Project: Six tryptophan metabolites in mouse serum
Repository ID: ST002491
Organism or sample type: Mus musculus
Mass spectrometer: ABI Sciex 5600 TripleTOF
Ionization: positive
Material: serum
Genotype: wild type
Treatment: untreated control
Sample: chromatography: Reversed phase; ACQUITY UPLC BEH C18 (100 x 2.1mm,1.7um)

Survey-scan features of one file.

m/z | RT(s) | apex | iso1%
67.020 | 1029 | 3.5e2 | -
483.352 | 1031 | 1.3e3 | -
319.163 | 1031 | 1.2e3 | -
399.253 | 1031 | 1.2e3 | -
641.443 | 1031 | 1.1e3 | 46
586.416 | 1031 | 1.0e3 | -
388.247 | 1031 | 1.0e3 | -
255.121 | 1031 | 9.8e2 | -
335.126 | 1031 | 9.5e2 | -
329.160 | 1031 | 8.3e2 | -
644.462 | 1031 | 7.5e2 | -
84.994 | 1031 | 7.4e2 | -
287.148 | 1031 | 7.3e2 | -
864.556 | 1031 | 7.1e2 | -
628.358 | 1031 | 7.1e2 | -
571.460 | 1031 | 6.7e2 | -
284.295 | 1031 | 6.3e2 | -
97.999 | 1031 | 6.2e2 | -
826.532 | 1031 | 6.2e2 | -
298.281 | 1031 | 5.6e2 | -
490.307 | 1031 | 4.5e2 | -
223.989 | 1031 | 4.0e2 | -
584.404 | 1034 | 6.4e2 | -
384.295 | 1034 | 5.3e2 | -
186.221 | 1034 | 4.8e2 | -
267.268 | 1034 | 3.5e2 | -
398.189 | 1034 | 3.0e2 | -
685.472 | 1034 | 2.8e2 | -
381.298 | 1036 | 1.6e3 | -
327.232 | 1038 | 1.6e3 | -
425.312 | 1038 | 1.6e3 | -
347.278 | 1038 | 1.4e3 | -
468.324 | 1038 | 7.9e2 | -
274.274 | 1038 | 7.3e2 | -
519.264 | 1038 | 6.7e2 | -
236.164 | 1038 | 6.0e2 | -
332.214 | 1038 | 4.9e2 | -
211.094 | 1038 | 3.3e2 | -
401.220 | 1041 | 1.8e3 | -
436.255 | 1041 | 1.7e3 | -
293.196 | 1041 | 1.6e3 | -
425.171 | 1041 | 1.5e3 | -
344.267 | 1041 | 1.5e3 | -
368.266 | 1041 | 1.5e3 | -
259.169 | 1041 | 1.2e3 | -
544.340 | 1041 | 1.2e3 | -
124.087 | 1041 | 1.2e3 | -
287.200 | 1041 | 1.1e3 | -
455.307 | 1041 | 1.1e3 | -
470.330 | 1041 | 1.0e3 | -
546.358 | 1041 | 1.0e3 | -
337.227 | 1041 | 1.0e3 | -
424.170 | 1041 | 9.8e2 | -
659.285 | 1041 | 9.4e2 | -
453.300 | 1041 | 9.3e2 | -
313.906 | 1041 | 9.1e2 | -
163.148 | 1041 | 6.5e2 | -
83.997 | 1043 | 1.9e3 | -
309.227 | 1043 | 1.7e3 | -
297.278 | 1043 | 1.6e3 | -
353.160 | 1043 | 1.4e3 | -
266.174 | 1043 | 1.1e3 | -
409.282 | 1043 | 1.1e3 | -
522.597 | 1043 | 6.7e2 | -
513.383 | 1043 | 6.6e2 | -
78.998 | 1043 | 6.5e2 | -
85.941 | 1043 | 6.4e2 | -
244.193 | 1043 | 4.6e2 | -
441.211 | 1045 | 1.6e3 | -
269.136 | 1045 | 1.3e3 | -
441.298 | 1045 | 1.2e3 | -
442.215 | 1045 | 1.1e3 | -
475.292 | 1045 | 1.1e3 | -
497.278 | 1045 | 1.0e3 | -
98.961 | 1045 | 8.9e2 | -
116.070 | 1045 | 6.7e2 | -
122.964 | 1045 | 6.1e2 | -
184.058 | 1045 | 6.0e2 | -
211.133 | 1045 | 5.8e2 | -
158.961 | 1045 | 4.6e2 | -
157.083 | 1045 | 3.9e2 | -
564.401 | 1048 | 1.2e3 | -
563.370 | 1048 | 1.0e3 | -
185.154 | 1048 | 7.0e2 | -
348.198 | 1048 | 6.6e2 | -
326.155 | 1050 | 1.4e3 | -
318.230 | 1050 | 1.3e3 | -
350.180 | 1050 | 1.1e3 | -
343.175 | 1050 | 9.3e2 | 37
308.146 | 1050 | 8.2e2 | -
334.206 | 1050 | 8.2e2 | -
356.173 | 1050 | 6.4e2 | -
339.190 | 1050 | 5.6e2 | -
523.357 | 1050 | 5.0e2 | -
306.204 | 1053 | 1.3e3 | -
480.280 | 1053 | 6.6e2 | -
380.254 | 1053 | 4.4e2 | -
186.219 | 1053 | 4.2e2 | -
454.299 | 1055 | 9.0e2 | -
583.406 | 1055 | 8.6e2 | -
